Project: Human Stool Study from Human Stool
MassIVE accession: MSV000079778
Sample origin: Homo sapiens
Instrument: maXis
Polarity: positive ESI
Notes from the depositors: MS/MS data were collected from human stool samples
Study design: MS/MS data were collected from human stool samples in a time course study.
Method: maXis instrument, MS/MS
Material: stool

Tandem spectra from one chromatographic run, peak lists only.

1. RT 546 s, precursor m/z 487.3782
103.8728 <4>
119.0863 <5>
135.1158 <5>
137.0620 <6>
139.0714 <4>
149.0945 <3>
158.1117 <4>
161.1328 <6>
175.1516 <6>
178.0470 <5>
191.1440 <5>
196.0600 <13>
196.0995 <4>
199.1515 <5>
205.1793 <4>
213.1160 <5>
219.1413 <4>
233.1556 <4>
237.1038 <4>
241.8656 <4>
250.0517 <4>
269.2440 <4>
274.1843 <8>
292.1918 <16>
293.1936 <6>
301.1524 <4>
341.1180 <4>
372.2466 <9>
385.1960 <4>
402.1601 <4>
441.3364 <5>
469.3873 <4>
472.3042 <6>
485.3278 <4>
485.4378 <4>
487.3803 <100>

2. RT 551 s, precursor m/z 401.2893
95.0900 <17>
99.0458 <8>
105.0655 <8>
113.0689 <8>
120.0841 <9>
121.0641 <14>
126.0307 <8>
131.0889 <8>
135.0841 <9>
135.1473 <8>
147.1172 <10>
151.0758 <8>
153.0441 <8>
159.1148 <12>
161.1320 <11>
165.0958 <8>
168.1130 <8>
179.1519 <11>
211.0666 <8>
212.8754 <10>
216.1477 <8>
217.2069 <8>
219.2124 <8>
240.0237 <8>
243.2061 <8>
265.1016 <11>
267.1705 <8>
271.2244 <9>
296.2959 <21>
297.2981 <13>
327.3076 <8>
341.0227 <9>
356.2089 <8>
372.1438 <8>
383.1993 <8>
401.2904 <100>

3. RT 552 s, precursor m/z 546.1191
108.0447 <13>
109.1001 <13>
110.0645 <13>
136.0361 <13>
137.1047 <14>
154.9781 <14>
156.0763 <14>
173.1293 <14>
180.1110 <16>
189.1286 <19>
217.1973 <20>
244.9887 <14>
263.0891 <13>
313.0674 <25>
315.0840 <14>
324.9371 <13>
351.0579 <14>
359.2165 <14>
365.2127 <21>
373.1683 <13>
391.3003 <16>
403.2413 <13>
413.0962 <18>
467.0905 <14>
486.3232 <15>
492.0924 <41>
500.0516 <14>
505.1094 <13>
510.0977 <55>
511.0966 <22>
511.2394 <15>
528.1014 <100>
529.1130 <34>
543.3207 <20>
543.3489 <13>
546.1179 <39>

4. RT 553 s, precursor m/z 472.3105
111.0828 <5>
118.0690 <6>
119.0820 <6>
134.0630 <6>
135.0348 <7>
136.9209 <5>
137.0931 <8>
137.1289 <8>
145.1013 <8>
147.1124 <8>
151.0797 <9>
153.0426 <6>
159.1282 <5>
160.0405 <40>
165.0938 <17>
175.1522 <6>
178.0515 <31>
179.0562 <6>
187.1493 <5>
189.1646 <14>
195.1312 <8>
195.9132 <5>
196.0626 <100>
197.0641 <10>
203.1770 <8>
207.1231 <5>
228.0674 <5>
233.1561 <5>
288.8150 <5>
310.1216 <5>
331.0643 <5>
373.2605 <10>
397.2545 <6>
454.3009 <6>
455.2940 <7>
472.3052 <39>

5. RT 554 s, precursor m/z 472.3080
65.0183 <4>
104.0534 <5>
105.0722 <7>
119.0867 <5>
133.1016 <6>
134.0594 <11>
135.0301 <4>
135.1179 <8>
136.0362 <9>
148.0445 <6>
148.1316 <4>
153.0443 <6>
154.0475 <6>
160.0405 <30>
160.0793 <4>
161.0423 <4>
165.0909 <12>
173.1364 <6>
178.0509 <31>
179.0549 <12>
189.1674 <9>
191.1982 <5>
192.0684 <5>
196.0619 <100>
197.0662 <9>
203.1875 <4>
220.0648 <7>
238.0814 <5>
354.2458 <6>
372.2633 <4>
373.2742 <4>
454.2941 <6>
470.3345 <4>
472.3136 <32>

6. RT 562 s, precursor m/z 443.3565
93.0721 <16>
107.0860 <29>
109.0972 <20>
119.0870 <15>
121.0995 <20>
123.1225 <14>
133.1028 <28>
147.1136 <20>
149.0955 <28>
157.1003 <20>
159.1175 <17>
161.0941 <13>
161.1340 <15>
162.1384 <15>
163.1513 <18>
165.0932 <100>
172.1217 <20>
175.1508 <20>
177.1669 <30>
178.9928 <13>
184.1380 <14>
185.1296 <21>
189.1274 <13>
189.1640 <18>
199.1514 <15>
201.1679 <16>
203.1814 <24>
215.1778 <17>
249.1844 <24>
275.1951 <14>
285.2247 <37>
303.2351 <16>
319.2388 <13>
426.2746 <13>
441.3087 <17>
443.3600 <55>

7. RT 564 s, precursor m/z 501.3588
112.1198 <3>
119.1189 <4>
130.0863 <4>
161.1337 <4>
167.0683 <3>
177.1277 <3>
188.1621 <3>
189.1631 <3>
209.1017 <4>
211.1128 <3>
213.1858 <4>
225.0307 <3>
235.2197 <3>
240.0637 <4>
246.1257 <4>
256.1360 <4>
264.2671 <6>
294.1260 <3>
313.1781 <3>
315.9067 <3>
319.2521 <3>
320.2244 <4>
336.0524 <4>
337.2733 <8>
343.2214 <3>
349.1797 <4>
352.1016 <3>
353.2812 <3>
381.1981 <4>
422.8289 <3>
431.7121 <3>
483.3184 <5>
485.3374 <3>
499.3405 <9>
499.3761 <19>
501.3615 <100>

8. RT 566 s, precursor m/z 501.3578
125.0862 <5>
131.0879 <5>
132.0912 <5>
159.1175 <6>
165.0912 <10>
179.0693 <5>
187.1449 <6>
189.1257 <6>
189.1677 <5>
192.8810 <6>
195.1348 <7>
223.1469 <5>
231.1069 <6>
237.0701 <6>
244.1399 <6>
247.1713 <6>
296.1508 <6>
305.1046 <6>
318.1768 <7>
318.2411 <6>
325.1447 <7>
332.2731 <6>
333.0961 <6>
333.2086 <6>
336.2671 <6>
337.2009 <5>
337.2700 <11>
369.2158 <5>
383.0123 <7>
408.2700 <5>
409.2667 <6>
441.1547 <6>
457.3524 <6>
485.1049 <9>
499.3779 <36>
501.3576 <100>

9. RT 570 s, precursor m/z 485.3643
104.1091 <8>
105.0736 <8>
121.0969 <7>
133.0971 <12>
136.0396 <11>
137.1326 <8>
145.0942 <9>
147.1196 <19>
149.0948 <11>
149.1317 <13>
159.1146 <10>
161.1331 <14>
176.1105 <8>
177.1652 <10>
184.0403 <9>
184.0737 <12>
187.0410 <10>
187.1475 <10>
203.1845 <13>
205.1343 <7>
213.1741 <9>
215.1450 <11>
217.1189 <7>
231.1668 <7>
307.2438 <8>
309.0757 <9>
313.2752 <8>
314.2729 <9>
333.1701 <9>
339.1238 <8>
405.1554 <8>
419.1915 <11>
465.3636 <11>
468.3099 <9>
483.2916 <12>
485.3627 <100>

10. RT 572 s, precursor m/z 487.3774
98.9291 <11>
133.0365 <12>
133.0663 <12>
149.0547 <10>
149.0935 <11>
151.1124 <13>
177.1664 <15>
187.0388 <24>
187.1509 <10>
188.1539 <15>
189.0903 <10>
207.1340 <14>
213.1132 <11>
233.1889 <13>
238.0751 <14>
244.0779 <12>
258.0195 <11>
274.0963 <11>
295.0710 <10>
299.2101 <12>
302.2332 <12>
313.2202 <14>
333.1767 <15>
335.1921 <14>
337.6538 <10>
341.1695 <11>
353.1932 <11>
363.1793 <10>
392.0122 <11>
407.8888 <10>
409.1382 <10>
431.1917 <10>
451.3248 <12>
468.2712 <12>
485.3654 <54>
487.3788 <100>

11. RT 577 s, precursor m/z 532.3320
135.1164 <5>
166.0528 <6>
242.1186 <13>
256.1701 <4>
260.1290 <9>
354.2456 <33>
355.2491 <12>
372.2572 <100>
373.2596 <24>
374.2633 <4>

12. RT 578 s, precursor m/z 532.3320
136.0397 <4>
146.0625 <4>
148.0378 <4>
154.0517 <5>
216.1377 <4>
242.1192 <19>
243.1243 <4>
260.1316 <4>
326.2555 <5>
354.2458 <33>
355.2487 <14>
372.2567 <100>
373.2614 <32>
374.2644 <9>

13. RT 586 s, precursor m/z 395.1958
95.0480 <19>
99.0438 <11>
101.0440 <11>
107.0926 <13>
119.0858 <17>
125.0568 <21>
136.0432 <12>
141.0594 <15>
155.0698 <100>
156.0715 <18>
157.0140 <21>
157.1003 <11>
159.1146 <16>
161.1356 <11>
161.9972 <12>
165.0959 <16>
167.0607 <13>
170.0103 <12>
171.8971 <11>
173.0814 <16>
174.9888 <18>
181.0443 <12>
187.1602 <11>
197.1227 <14>
227.2159 <12>
228.9931 <12>
259.0616 <19>
269.1890 <12>
307.0421 <12>
313.2029 <12>
327.1393 <19>
335.1868 <14>
336.1845 <13>
347.2189 <19>
353.1929 <14>
389.2390 <11>

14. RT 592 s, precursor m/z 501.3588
105.0737 <8>
121.0620 <9>
121.1037 <8>
124.0747 <8>
131.0904 <13>
133.1027 <11>
137.0629 <8>
138.1402 <9>
147.0305 <8>
152.0796 <8>
154.0433 <9>
157.1336 <9>
159.0706 <9>
181.0434 <8>
196.0859 <8>
197.1886 <9>
208.0597 <8>
225.0875 <9>
272.0502 <8>
294.2557 <8>
295.2147 <8>
301.2666 <9>
303.0253 <8>
325.1488 <9>
335.2601 <8>
336.3004 <8>
338.2804 <10>
362.1841 <8>
362.6988 <10>
378.9081 <8>
408.7086 <9>
415.2601 <10>
416.1200 <10>
433.2659 <14>
499.3457 <35>
501.3597 <100>

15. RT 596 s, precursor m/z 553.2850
131.0906 <4>
134.0998 <4>
136.1175 <4>
163.1169 <4>
167.0789 <4>
169.9819 <4>
177.0777 <4>
182.1231 <4>
183.0950 <4>
267.1028 <5>
277.2120 <6>
301.1357 <6>
341.2863 <7>
423.2521 <4>
431.2334 <4>
435.2201 <5>
435.6786 <4>
460.3740 <5>
465.2401 <7>
472.4929 <5>
494.3401 <5>
495.2878 <4>
495.3315 <6>
502.7098 <4>
512.3416 <6>
512.4663 <4>
513.3402 <4>
522.2575 <12>
523.2731 <17>
524.2786 <12>
526.2910 <4>
533.3085 <5>
533.3519 <5>
535.2778 <7>
551.2873 <7>
553.2866 <100>

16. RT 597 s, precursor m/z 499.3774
108.9975 <12>
121.0687 <11>
135.1204 <13>
145.1047 <11>
151.1136 <20>
162.0480 <24>
170.0726 <12>
180.0668 <14>
191.1051 <18>
197.1917 <17>
201.1312 <22>
203.1151 <13>
205.0660 <12>
205.1599 <12>
223.1713 <27>
227.1084 <16>
298.1938 <12>
317.2300 <12>
324.1606 <14>
332.0856 <12>
344.9034 <12>
361.1621 <20>
389.3297 <11>
398.2323 <12>
415.2585 <24>
433.2714 <27>
435.1643 <13>
451.2784 <54>
452.2836 <17>
455.2871 <12>
469.3665 <30>
482.2908 <15>
483.3610 <18>
491.7617 <13>
497.3492 <19>
499.3753 <100>

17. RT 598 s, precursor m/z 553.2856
141.0573 <3>
148.0448 <3>
149.0235 <3>
149.1319 <3>
151.1494 <3>
163.1455 <3>
177.1425 <3>
178.1347 <3>
229.1993 <3>
291.1953 <4>
355.0775 <3>
359.2911 <4>
422.2434 <3>
431.2253 <4>
433.2436 <5>
449.2322 <5>
449.2877 <4>
451.2587 <4>
453.2607 <3>
466.2326 <4>
467.2481 <4>
491.2418 <3>
494.3315 <3>
495.2790 <5>
512.3439 <6>
513.5803 <3>
522.2641 <6>
523.2752 <23>
524.2787 <4>
525.2914 <8>
535.2892 <9>
545.3840 <3>
551.2697 <8>
551.3369 <3>
551.3974 <5>
553.2854 <100>

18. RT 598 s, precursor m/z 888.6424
323.2771 <9>
341.2901 <8>
494.3311 <27>
495.3330 <8>
512.3420 <100>
513.3452 <33>
514.3488 <9>

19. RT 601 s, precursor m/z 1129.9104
149.1337 <7>
155.0724 <7>
191.1795 <4>
223.1710 <6>
249.1897 <4>
250.1852 <5>
323.2771 <6>
341.2859 <16>
342.2889 <6>
359.2981 <100>
360.3005 <29>
361.3004 <5>

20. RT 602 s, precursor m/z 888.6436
323.2784 <4>
341.2868 <5>
342.2856 <4>
494.3314 <17>
495.3355 <6>
512.3417 <100>
513.3450 <32>
514.3473 <9>

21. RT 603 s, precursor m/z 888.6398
154.0483 <4>
323.2730 <6>
324.2806 <4>
341.2871 <12>
494.3311 <29>
495.3311 <10>
512.3403 <100>
513.3425 <32>
514.3488 <6>

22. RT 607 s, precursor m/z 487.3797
47.0241 <7>
91.0575 <6>
120.0865 <7>
121.0990 <6>
136.0429 <6>
137.1073 <6>
137.1492 <7>
149.1112 <6>
161.0449 <6>
165.0908 <10>
171.0956 <7>
176.1188 <6>
178.0485 <6>
207.0434 <6>
214.1451 <6>
222.0769 <6>
226.0849 <6>
237.1734 <7>
240.1011 <6>
243.2128 <6>
244.1841 <6>
271.0874 <6>
271.1660 <6>
285.1711 <6>
286.0118 <6>
337.2675 <7>
352.2349 <8>
359.3114 <6>
388.2554 <17>
389.2434 <9>
415.2515 <7>
423.2917 <7>
444.7286 <6>
485.3030 <7>
485.3591 <20>
487.3789 <100>

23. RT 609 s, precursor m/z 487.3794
121.0987 <9>
131.0883 <7>
133.1023 <10>
137.1026 <13>
149.1108 <8>
154.0962 <7>
157.1013 <11>
161.1345 <14>
165.1019 <8>
175.1493 <7>
177.1672 <8>
185.1128 <8>
187.1550 <7>
188.0752 <8>
190.0513 <15>
190.1707 <7>
195.1407 <12>
196.0721 <12>
230.7594 <8>
232.1142 <7>
234.1575 <8>
241.0753 <7>
259.2572 <8>
273.2254 <7>
294.1636 <11>
313.2722 <9>
339.2233 <7>
341.3537 <8>
360.3029 <9>
370.2486 <13>
428.2627 <7>
433.2730 <8>
469.3009 <9>
485.3293 <8>
485.3731 <13>
487.3776 <100>

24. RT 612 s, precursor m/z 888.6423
323.2750 <7>
341.2867 <18>
342.2899 <7>
494.3309 <100>
495.3327 <32>
496.3369 <7>
512.3406 <35>
513.3465 <10>

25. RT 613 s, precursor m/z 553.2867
109.1096 <5>
122.1055 <6>
155.0724 <6>
166.0558 <7>
199.0937 <6>
219.1215 <5>
232.0930 <6>
251.0276 <5>
271.1427 <5>
277.1362 <6>
287.1592 <6>
301.1422 <8>
337.2346 <6>
354.2127 <5>
356.1466 <6>
359.3188 <5>
412.2354 <5>
413.2146 <6>
415.2166 <8>
422.7192 <6>
432.2127 <6>
449.2333 <6>
451.2682 <5>
473.3410 <9>
490.7747 <5>
492.2980 <7>
494.3401 <6>
504.3422 <6>
509.2663 <8>
510.2580 <6>
515.3159 <8>
525.2903 <7>
526.3144 <7>
550.2905 <10>
551.3604 <43>
553.2847 <100>

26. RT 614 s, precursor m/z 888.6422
323.2756 <7>
341.2875 <13>
494.3304 <100>
495.3336 <28>
496.3365 <5>
512.3403 <30>
513.3436 <12>

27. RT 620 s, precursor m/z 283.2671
91.0553 <20>
93.0709 <33>
94.0762 <9>
95.0857 <50>
96.0913 <8>
97.0662 <31>
97.1021 <28>
101.0623 <8>
105.0710 <14>
107.0861 <90>
108.0891 <7>
109.1012 <39>
111.0815 <47>
111.1165 <20>
119.0870 <7>
121.1019 <94>
123.1190 <14>
125.0966 <37>
135.1178 <100>
136.1217 <15>
137.1314 <8>
139.1129 <34>
149.1335 <73>
150.1369 <12>
151.1500 <9>
153.1283 <34>
163.1496 <50>
167.1434 <15>
177.1652 <29>
179.1801 <11>
181.1621 <10>
191.1820 <18>
195.1760 <7>
205.1969 <8>
247.2445 <16>
265.2522 <10>

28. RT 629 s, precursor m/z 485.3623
107.0856 <5>
135.0434 <4>
139.1044 <5>
145.0176 <5>
145.1086 <7>
157.1585 <4>
177.0828 <5>
180.0652 <5>
182.9607 <5>
185.0126 <5>
187.1497 <4>
188.0767 <4>
190.0839 <4>
201.1619 <4>
209.1334 <4>
220.1111 <4>
223.1353 <5>
250.0716 <8>
301.1575 <7>
309.1319 <5>
315.2359 <4>
321.2786 <22>
340.2891 <4>
350.3109 <5>
357.2333 <7>
370.2368 <4>
375.2411 <5>
384.3405 <4>
388.2418 <5>
398.9580 <7>
406.2648 <5>
423.3852 <4>
445.1892 <5>
447.3602 <4>
483.3430 <7>
485.3615 <100>

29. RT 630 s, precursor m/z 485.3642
99.0835 <3>
123.9597 <3>
133.0941 <3>
135.1151 <3>
145.1063 <3>
149.1351 <4>
153.0443 <3>
159.1201 <6>
165.0896 <5>
168.9235 <3>
170.1218 <3>
180.0682 <3>
187.0515 <4>
187.0780 <3>
188.1542 <3>
195.1713 <3>
227.1201 <3>
229.1956 <4>
277.0964 <3>
295.0475 <3>
298.1917 <3>
321.2100 <3>
321.2785 <27>
322.2838 <6>
339.2306 <5>
339.2818 <4>
352.2326 <3>
365.1425 <3>
386.3074 <3>
389.2079 <3>
398.6765 <3>
426.1673 <3>
483.3145 <4>
483.3724 <5>
483.4151 <3>
485.3622 <100>

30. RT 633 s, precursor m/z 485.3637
109.1012 <3>
111.1056 <2>
136.0355 <2>
149.1423 <2>
154.0517 <2>
159.1158 <2>
165.0960 <3>
167.1086 <2>
174.1327 <2>
187.0401 <2>
207.0518 <2>
215.1484 <2>
217.1155 <2>
223.1656 <3>
237.2236 <2>
247.1687 <3>
259.1035 <2>
271.1985 <2>
271.2935 <2>
288.1953 <2>
310.7349 <2>
320.1858 <2>
321.2788 <26>
321.3278 <2>
322.2842 <8>
325.1525 <2>
339.1865 <2>
362.2751 <2>
387.2612 <2>
397.6887 <2>
465.2486 <2>
470.3346 <3>
483.2208 <2>
483.3107 <2>
483.3409 <3>
485.3629 <100>

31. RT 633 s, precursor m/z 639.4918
95.0857 <13>
109.0997 <13>
119.0865 <8>
135.1193 <30>
149.1330 <11>
161.1326 <10>
175.1557 <12>
191.1798 <10>
203.1811 <13>
209.1910 <9>
211.2113 <8>
283.2693 <10>
287.2665 <9>
291.1950 <9>
305.2888 <8>
321.2087 <33>
324.2665 <8>
327.2357 <8>
337.2129 <9>
337.2697 <12>
339.2224 <95>
340.2249 <22>
341.2188 <21>
342.2175 <8>
343.2304 <12>
345.2443 <10>
355.2109 <14>
357.2329 <100>
358.2380 <32>
363.3028 <9>
372.2631 <12>
373.2242 <29>
375.2450 <50>
376.2456 <11>
390.0278 <9>
639.4969 <37>

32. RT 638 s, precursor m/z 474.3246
132.0451 <4>
134.0623 <12>
135.0316 <4>
153.0437 <6>
160.0405 <45>
165.0920 <5>
178.0513 <54>
179.0535 <9>
196.0620 <100>
197.0657 <14>

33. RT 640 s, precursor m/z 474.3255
132.0456 <6>
134.0609 <11>
153.0426 <8>
160.0407 <30>
178.0507 <57>
179.0531 <6>
196.0619 <100>
197.0649 <10>

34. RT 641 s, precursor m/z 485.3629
109.0990 <4>
132.0434 <2>
134.1094 <2>
157.1036 <3>
162.1362 <2>
165.0873 <2>
173.1371 <2>
186.0596 <2>
188.0758 <4>
195.0683 <2>
201.8192 <2>
208.0767 <2>
221.1962 <3>
240.0729 <2>
255.1539 <2>
306.2477 <2>
321.2795 <26>
322.2792 <6>
327.2290 <3>
328.2239 <2>
333.2233 <2>
355.2178 <3>
357.1850 <2>
370.2365 <2>
373.2313 <3>
377.0682 <2>
377.6822 <3>
398.1046 <2>
407.1184 <2>
419.1867 <2>
443.6761 <3>
448.9842 <3>
464.6693 <2>
482.3553 <2>
483.3602 <3>
485.3629 <100>

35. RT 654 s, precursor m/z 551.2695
107.0925 <6>
120.0888 <6>
140.0393 <6>
154.0519 <6>
177.0514 <6>
191.0448 <6>
225.1635 <6>
239.1167 <6>
256.2226 <6>
290.9852 <7>
297.1309 <6>
327.2397 <9>
378.2436 <7>
405.7650 <6>
411.3551 <8>
422.2621 <7>
423.2702 <7>
441.3358 <6>
445.9958 <6>
451.2512 <11>
463.2242 <10>
480.2665 <8>
485.2780 <7>
492.2036 <7>
495.2808 <23>
496.2745 <8>
507.2419 <8>
508.2594 <12>
513.5715 <8>
523.2739 <24>
524.2775 <12>
524.3947 <9>
533.2700 <9>
536.2301 <11>
537.2588 <6>
551.2694 <100>

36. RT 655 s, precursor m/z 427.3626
121.1014 <8>
122.1011 <4>
123.0585 <5>
123.0825 <10>
123.1172 <5>
133.1038 <4>
135.0806 <9>
137.0573 <12>
145.1002 <6>
149.0987 <16>
149.1323 <5>
151.0762 <100>
155.0700 <5>
165.0926 <43>
175.1138 <6>
177.0942 <5>
177.1211 <6>
177.1635 <6>
188.0906 <4>
189.0879 <5>
191.1045 <5>
202.1012 <5>
203.1832 <4>
205.1236 <11>
213.1262 <6>
216.1110 <7>
217.1214 <9>
221.1194 <8>
231.1402 <6>
261.2648 <5>
282.1423 <4>
393.2006 <6>
424.3763 <5>

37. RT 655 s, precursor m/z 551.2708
95.0495 <6>
102.0698 <8>
118.0866 <6>
120.0444 <7>
123.0761 <6>
158.0821 <6>
175.1468 <6>
176.0767 <7>
241.1372 <6>
248.1950 <6>
252.2101 <6>
273.0876 <6>
277.2235 <6>
314.1750 <6>
327.2220 <6>
328.2391 <14>
336.0057 <6>
337.2032 <7>
362.2617 <6>
377.2473 <15>
385.2458 <9>
407.7092 <6>
412.3713 <9>
435.2182 <9>
449.2429 <7>
451.2484 <10>
495.2860 <17>
496.2759 <9>
507.2975 <6>
508.2539 <10>
523.2737 <24>
524.2827 <21>
525.2683 <6>
533.3607 <10>
536.2474 <7>
551.2713 <100>

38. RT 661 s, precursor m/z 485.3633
107.0842 <12>
135.1198 <12>
136.0363 <13>
137.0617 <14>
151.0223 <11>
153.1255 <12>
169.0217 <11>
176.0739 <11>
179.9593 <12>
187.1047 <14>
201.1311 <13>
205.1285 <12>
223.1653 <11>
230.0805 <10>
259.1868 <11>
260.0996 <11>
263.1541 <10>
275.2070 <10>
289.1229 <11>
292.9753 <13>
313.1293 <11>
319.2632 <17>
320.2630 <28>
321.2809 <22>
372.1137 <12>
388.0245 <13>
398.9901 <12>
407.3357 <11>
415.1032 <11>
431.2379 <11>
437.2274 <12>
466.5102 <11>
467.1630 <13>
481.1607 <13>
483.3500 <29>
485.3631 <100>

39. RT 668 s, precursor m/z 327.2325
107.0163 <9>
110.0938 <8>
121.1044 <10>
125.0643 <8>
131.0872 <20>
134.0682 <8>
135.1187 <9>
145.0992 <16>
147.1156 <8>
150.0249 <10>
158.9981 <8>
171.1163 <15>
175.1520 <12>
179.0804 <8>
180.0873 <9>
194.8771 <9>
197.0949 <9>
203.1858 <9>
204.1816 <10>
205.1769 <9>
206.8803 <8>
207.1634 <10>
213.1687 <8>
218.8950 <8>
219.1951 <9>
238.0725 <9>
245.8829 <8>
261.8979 <8>
271.0710 <9>
281.2013 <9>
285.2780 <8>
307.0736 <10>
310.1396 <11>
317.2476 <10>
325.2216 <14>
327.2305 <100>

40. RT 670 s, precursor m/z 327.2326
95.0863 <12>
103.0219 <8>
103.1389 <10>
105.0759 <11>
107.0863 <14>
121.1004 <9>
131.0974 <9>
132.9818 <7>
133.1045 <9>
135.1185 <9>
147.1197 <7>
148.0859 <14>
149.0269 <10>
150.1004 <8>
159.1210 <8>
161.1288 <8>
169.0141 <9>
176.1057 <8>
177.1227 <9>
189.1672 <7>
191.2177 <8>
199.1346 <12>
217.0813 <11>
220.8717 <10>
231.0948 <11>
233.0752 <11>
236.0801 <8>
240.1258 <11>
251.9134 <8>
256.0729 <9>
267.1710 <8>
269.2251 <9>
274.1200 <12>
283.2068 <8>
320.9833 <11>
327.2298 <100>
